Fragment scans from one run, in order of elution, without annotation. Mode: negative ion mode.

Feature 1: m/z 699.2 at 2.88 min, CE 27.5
mass_to_charge <- c(383.1, 341.0, 442.8, 281.0, 340.4, 255.0, 681.1, 679.9, 682.0, 221.0, 654.3, 587.0, 280.0, 539.3, 669.8)
RelativeIntensity <- c(1000, 805, 375, 187, 174, 108, 89, 85, 71, 55, 40, 40, 39, 36, 31)

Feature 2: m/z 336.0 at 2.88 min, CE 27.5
mass_to_charge <- c(256.1, 257.1)
RelativeIntensity <- c(1000, 176)

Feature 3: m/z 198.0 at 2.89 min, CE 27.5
mass_to_charge <- c(181.0)
RelativeIntensity <- c(1000)

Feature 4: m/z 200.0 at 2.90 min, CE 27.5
mass_to_charge <- c(183.1, 182.2)
RelativeIntensity <- c(1000, 252)

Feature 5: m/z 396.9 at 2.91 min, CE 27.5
mass_to_charge <- c(198.1)
RelativeIntensity <- c(1000)

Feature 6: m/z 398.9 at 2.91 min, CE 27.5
mass_to_charge <- c(197.9, 199.0, 200.1)
RelativeIntensity <- c(1000, 653, 329)

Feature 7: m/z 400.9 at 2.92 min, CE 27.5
mass_to_charge <- c(200.0, 199.0, 198.0, 201.0, 383.1, 192.0, 207.1, 382.4, 384.1, 190.1)
RelativeIntensity <- c(1000, 960, 889, 808, 193, 159, 68, 62, 48, 36)

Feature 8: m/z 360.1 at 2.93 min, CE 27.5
mass_to_charge <- c(270.0, 312.0, 198.0, 300.0, 342.0)
RelativeIntensity <- c(1000, 487, 230, 51, 32)

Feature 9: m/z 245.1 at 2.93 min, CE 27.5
mass_to_charge <- c(201.2)
RelativeIntensity <- c(1000)

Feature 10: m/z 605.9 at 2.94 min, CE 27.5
mass_to_charge <- c(360.0, 270.1, 198.0, 312.0)
RelativeIntensity <- c(1000, 150, 123, 71)

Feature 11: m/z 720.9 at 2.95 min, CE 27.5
mass_to_charge <- c(360.1, 270.1, 312.1)
RelativeIntensity <- c(1000, 233, 112)

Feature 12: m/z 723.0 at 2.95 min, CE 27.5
mass_to_charge <- c(360.1, 361.0, 270.0, 312.1, 271.0, 313.0)
RelativeIntensity <- c(1000, 399, 245, 83, 65, 30)

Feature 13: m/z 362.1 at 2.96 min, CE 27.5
mass_to_charge <- c(272.1, 271.1, 314.1, 312.9, 200.0, 270.1, 199.0, 344.0, 302.1, 198.0, 342.9, 326.1, 325.1, 284.2)
RelativeIntensity <- c(1000, 540, 529, 316, 246, 183, 87, 73, 70, 56, 47, 37, 36, 33)

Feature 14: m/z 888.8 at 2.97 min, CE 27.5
mass_to_charge <- c(870.7, 786.5, 737.2, 785.8, 871.6, 737.9, 746.4, 879.3, 777.0, 738.5, 777.9, 526.1, 527.3, 796.8, 861.8, 798.1, 728.4, 880.1, 787.5, 872.4, 866.8)
RelativeIntensity <- c(1000, 475, 432, 421, 407, 128, 128, 121, 105, 93, 78, 50, 49, 49, 40, 39, 37, 33, 32, 31, 30)

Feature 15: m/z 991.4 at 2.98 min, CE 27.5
mass_to_charge <- c(976.2, 973.2, 977.1, 482.3, 967.2, 974.0, 837.2, 968.0, 968.7, 932.6, 827.6, 877.0, 838.1, 974.6, 959.1, 483.4, 894.2, 878.1, 982.1, 828.5)
RelativeIntensity <- c(1000, 379, 354, 279, 248, 201, 105, 99, 82, 77, 68, 66, 61, 58, 54, 50, 47, 44, 37, 34)

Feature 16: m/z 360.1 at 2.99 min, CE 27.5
mass_to_charge <- c(270.0, 312.0, 198.0, 324.1, 342.1, 300.2)
RelativeIntensity <- c(1000, 383, 223, 65, 62, 47)

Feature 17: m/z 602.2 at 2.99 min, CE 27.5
mass_to_charge <- c(584.2, 585.2, 456.3, 360.1)
RelativeIntensity <- c(1000, 87, 62, 57)

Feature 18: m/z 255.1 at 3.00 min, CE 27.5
mass_to_charge <- c(239.9, 212.0, 241.1, 255.1, 211.3, 213.1)
RelativeIntensity <- c(1000, 228, 146, 93, 52, 43)

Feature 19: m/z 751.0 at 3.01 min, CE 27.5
mass_to_charge <- c(375.1, 255.1)
RelativeIntensity <- c(1000, 359)

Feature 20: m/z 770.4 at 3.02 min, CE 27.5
mass_to_charge <- c(542.3, 752.4, 493.3, 528.3, 599.3, 543.4, 753.4, 621.4, 656.3, 471.3, 695.5, 358.3, 600.4, 622.3, 494.3, 529.4, 657.4, 411.2, 524.3, 486.4, 428.3, 581.4)
RelativeIntensity <- c(1000, 918, 467, 390, 320, 313, 302, 295, 260, 230, 192, 160, 155, 99, 94, 94, 94, 84, 72, 70, 63, 62)

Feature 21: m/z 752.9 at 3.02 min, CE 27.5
mass_to_charge <- c(375.2, 376.2, 255.1, 256.2, 374.4, 241.1)
RelativeIntensity <- c(1000, 687, 364, 153, 106, 43)

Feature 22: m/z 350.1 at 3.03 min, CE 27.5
mass_to_charge <- c(306.0, 332.1, 307.1)
RelativeIntensity <- c(1000, 42, 35)

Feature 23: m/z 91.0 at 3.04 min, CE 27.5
mass_to_charge <- c(90.9, 71.0, 59.0, 88.8)
RelativeIntensity <- c(1000, 62, 53, 30)

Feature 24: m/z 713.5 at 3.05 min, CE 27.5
mass_to_charge <- c(485.2, 695.4, 493.4, 528.4, 486.3, 696.3, 599.4, 471.2, 621.3, 358.3, 494.4, 638.4, 467.3, 411.2, 691.3, 371.2, 543.3, 669.3, 428.4, 542.4, 472.4, 529.4)
RelativeIntensity <- c(1000, 739, 414, 282, 246, 229, 220, 196, 170, 112, 96, 95, 86, 77, 71, 69, 63, 63, 62, 57, 52, 51)

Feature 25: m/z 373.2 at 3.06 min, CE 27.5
mass_to_charge <- c(241.1, 257.0, 255.1, 283.2, 355.0, 330.2, 258.1, 328.1, 354.2, 243.0, 356.0, 285.2)
RelativeIntensity <- c(1000, 996, 971, 112, 89, 53, 53, 43, 42, 38, 31, 30)

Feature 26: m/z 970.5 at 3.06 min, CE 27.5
mass_to_charge <- c(952.2, 953.0, 786.2, 737.2, 961.0, 349.3, 787.0, 776.8, 746.5, 777.5, 738.0)
RelativeIntensity <- c(1000, 524, 397, 211, 93, 66, 56, 52, 46, 42, 41)

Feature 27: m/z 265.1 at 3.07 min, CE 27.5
mass_to_charge <- c(194.0, 206.0, 195.0)
RelativeIntensity <- c(1000, 77, 60)

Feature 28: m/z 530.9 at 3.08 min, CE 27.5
mass_to_charge <- c(265.0)
RelativeIntensity <- c(1000)

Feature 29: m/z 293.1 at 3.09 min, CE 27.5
mass_to_charge <- c(249.1, 250.0)
RelativeIntensity <- c(1000, 85)

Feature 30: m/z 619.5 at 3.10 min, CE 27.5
mass_to_charge <- c(575.5, 505.2, 576.5, 226.1, 601.2, 448.3, 208.1, 211.1, 340.2, 454.4, 357.1, 397.2, 409.4, 584.4, 470.1, 506.3, 455.3, 335.1, 449.2, 602.4, 301.3, 265.0)
RelativeIntensity <- c(1000, 300, 295, 260, 259, 206, 206, 176, 153, 143, 137, 102, 101, 87, 78, 73, 72, 71, 70, 70, 67, 61)

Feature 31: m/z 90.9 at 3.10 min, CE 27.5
mass_to_charge <- c(90.9, 70.9, 58.9, 89.0)
RelativeIntensity <- c(1000, 64, 53, 40)

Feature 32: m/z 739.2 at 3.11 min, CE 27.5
mass_to_charge <- c(628.5, 707.4, 721.3, 722.0, 708.3)
RelativeIntensity <- c(1000, 58, 52, 37, 32)

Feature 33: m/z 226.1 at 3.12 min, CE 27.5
mass_to_charge <- c(180.9, 182.0, 183.0)
RelativeIntensity <- c(1000, 376, 33)

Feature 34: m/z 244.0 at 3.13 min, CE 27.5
mass_to_charge <- c(226.9, 225.9)
RelativeIntensity <- c(1000, 86)

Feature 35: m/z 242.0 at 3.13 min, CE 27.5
mass_to_charge <- c(224.9)
RelativeIntensity <- c(1000)

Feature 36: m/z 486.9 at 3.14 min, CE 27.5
mass_to_charge <- c(242.0, 244.0, 243.1, 225.0, 227.0)
RelativeIntensity <- c(1000, 616, 110, 50, 43)

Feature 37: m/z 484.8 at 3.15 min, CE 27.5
mass_to_charge <- c(242.1, 225.0)
RelativeIntensity <- c(1000, 40)

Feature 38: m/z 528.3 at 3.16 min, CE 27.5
mass_to_charge <- c(366.2, 334.2, 367.1, 300.2, 508.9, 510.1, 335.2, 358.3, 390.2, 301.2, 493.3, 244.0)
RelativeIntensity <- c(1000, 310, 167, 145, 117, 61, 60, 50, 43, 36, 35, 30)

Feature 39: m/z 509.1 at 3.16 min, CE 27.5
mass_to_charge <- c(241.9, 243.9, 243.1, 225.0, 227.0, 265.0, 245.0, 226.1)
RelativeIntensity <- c(1000, 895, 218, 152, 148, 74, 61, 58)

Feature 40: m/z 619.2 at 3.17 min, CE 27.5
mass_to_charge <- c(575.4, 576.4, 226.1, 208.1, 211.1, 409.2, 601.1, 365.4, 375.5, 410.3, 574.3, 599.7, 209.2, 212.1, 227.2, 264.1)
RelativeIntensity <- c(1000, 428, 261, 225, 174, 161, 123, 67, 67, 54, 53, 45, 45, 44, 32, 30)

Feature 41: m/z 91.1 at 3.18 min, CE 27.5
mass_to_charge <- c(91.0, 71.0, 59.0, 88.9)
RelativeIntensity <- c(1000, 78, 37, 33)

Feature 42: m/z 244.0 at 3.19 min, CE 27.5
mass_to_charge <- c(227.0, 226.1, 228.0, 225.3, 199.0)
RelativeIntensity <- c(1000, 126, 108, 68, 33)

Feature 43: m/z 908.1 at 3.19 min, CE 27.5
mass_to_charge <- c(797.2, 798.0, 788.6, 787.9)
RelativeIntensity <- c(1000, 219, 89, 57)

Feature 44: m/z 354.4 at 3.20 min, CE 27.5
mass_to_charge <- c(223.1, 130.1, 310.1, 224.2, 321.0, 337.1, 311.2, 326.0)
RelativeIntensity <- c(1000, 180, 99, 95, 49, 37, 35, 35)

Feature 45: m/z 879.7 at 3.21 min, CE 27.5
mass_to_charge <- c(772.1, 861.8, 870.6, 862.6, 789.2, 773.0, 798.2, 797.3, 806.7, 763.0, 821.0, 852.7, 871.5, 856.8, 853.6, 822.2, 804.5, 860.9, 863.3, 834.4, 764.0, 767.5)
RelativeIntensity <- c(1000, 637, 631, 265, 256, 234, 233, 193, 188, 102, 97, 83, 71, 69, 67, 56, 53, 52, 51, 49, 49, 48)

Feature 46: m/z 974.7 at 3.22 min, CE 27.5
mass_to_charge <- c(953.1, 952.3, 943.6, 930.6, 938.2, 944.5, 955.8, 956.8, 960.2, 959.4, 862.5, 937.4, 915.8, 954.1, 957.4, 886.0, 965.1, 863.6, 928.5, 934.6)
RelativeIntensity <- c(1000, 685, 362, 194, 174, 150, 128, 124, 120, 119, 112, 87, 86, 68, 62, 58, 55, 39, 36, 34)

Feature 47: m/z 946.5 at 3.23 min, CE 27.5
mass_to_charge <- c(916.4, 917.4, 928.5, 482.3, 929.5, 898.4, 899.6, 483.4, 927.9)
RelativeIntensity <- c(1000, 402, 218, 196, 128, 83, 44, 41, 31)

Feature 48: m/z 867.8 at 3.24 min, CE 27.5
mass_to_charge <- c(802.9, 845.3, 793.8, 858.3, 803.9, 772.1, 846.2, 780.8, 836.4, 849.8, 794.6, 858.9, 857.3, 496.4, 696.2, 618.3, 750.8, 749.3, 795.4, 848.9, 674.6, 822.5)
RelativeIntensity <- c(1000, 765, 380, 219, 168, 157, 151, 146, 132, 127, 121, 106, 95, 65, 64, 62, 60, 56, 52, 48, 44, 35)

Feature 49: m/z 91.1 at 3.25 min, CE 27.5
mass_to_charge <- c(91.0, 71.0, 59.0, 88.9)
RelativeIntensity <- c(1000, 97, 76, 34)

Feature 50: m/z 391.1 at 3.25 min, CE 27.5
mass_to_charge <- c(301.2, 331.1, 373.2, 271.2, 355.2, 372.1, 313.1)
RelativeIntensity <- c(1000, 245, 124, 102, 58, 34, 32)

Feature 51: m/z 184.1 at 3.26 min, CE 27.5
mass_to_charge <- c(165.1, 139.0, 89.0, 140.1, 141.0, 68.9, 166.2, 109.0, 57.0, 113.1, 101.1, 93.0, 121.1, 137.2, 127.1, 125.1, 154.1, 154.9, 97.1, 167.1, 124.1)
RelativeIntensity <- c(1000, 762, 378, 191, 182, 171, 165, 130, 116, 109, 95, 92, 79, 77, 75, 73, 72, 64, 63, 59, 36)

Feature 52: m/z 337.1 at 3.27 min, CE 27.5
mass_to_charge <- c(293.1, 294.1)
RelativeIntensity <- c(1000, 86)

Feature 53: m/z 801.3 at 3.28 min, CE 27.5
mass_to_charge <- c(690.0, 691.0)
RelativeIntensity <- c(1000, 105)

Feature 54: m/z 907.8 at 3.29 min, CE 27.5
mass_to_charge <- c(889.7, 539.3, 637.3, 619.3, 898.4, 890.5, 798.0, 638.2, 540.3, 797.4, 796.7, 884.5, 853.3, 862.5, 891.4, 875.8, 899.2, 844.9, 899.9, 541.3, 876.6, 875.1)
RelativeIntensity <- c(1000, 637, 519, 392, 387, 207, 186, 173, 131, 129, 115, 104, 103, 93, 93, 86, 84, 81, 75, 74, 73, 70)

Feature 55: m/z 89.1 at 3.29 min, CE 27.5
mass_to_charge <- c(89.0)
RelativeIntensity <- c(1000)

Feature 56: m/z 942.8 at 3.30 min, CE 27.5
mass_to_charge <- c(924.8, 637.2, 539.3, 925.5, 862.1, 926.1, 619.2, 897.6, 540.5, 920.0, 638.3, 910.8, 852.7, 932.2, 620.2, 933.9, 909.5, 898.5, 853.3, 921.1, 911.9, 896.3)
RelativeIntensity <- c(1000, 755, 614, 479, 418, 414, 327, 322, 308, 283, 254, 237, 228, 225, 208, 205, 198, 181, 169, 151, 126, 100)

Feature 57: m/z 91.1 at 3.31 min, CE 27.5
mass_to_charge <- c(90.9, 70.9, 59.0, 88.9, 75.0)
RelativeIntensity <- c(1000, 89, 69, 46, 6)

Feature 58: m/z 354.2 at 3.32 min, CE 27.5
mass_to_charge <- c(223.0, 130.1, 224.1, 310.2)
RelativeIntensity <- c(1000, 111, 97, 97)

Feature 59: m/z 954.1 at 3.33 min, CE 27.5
mass_to_charge <- c(659.3, 660.2, 934.6, 922.3, 561.2, 753.5, 863.2, 923.7, 849.7, 933.0, 921.1, 799.5, 814.5, 909.1, 936.5, 841.6, 637.4, 940.7, 807.1, 893.5, 539.3, 901.5)
RelativeIntensity <- c(1000, 321, 236, 203, 179, 141, 120, 112, 111, 111, 93, 88, 86, 82, 79, 78, 72, 71, 70, 70, 65, 65)

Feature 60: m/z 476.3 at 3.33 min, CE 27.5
mass_to_charge <- c(281.1, 282.2, 194.1)
RelativeIntensity <- c(1000, 94, 34)

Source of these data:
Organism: Rattus norvegicus
MS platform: Thermo Q Exactive Orbitrap
Material: brain tissue
Method: negative mode, reversed phase C18-PFP
Sample: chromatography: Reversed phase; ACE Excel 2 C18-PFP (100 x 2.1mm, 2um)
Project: Cocaine administration and withdrawal
Repository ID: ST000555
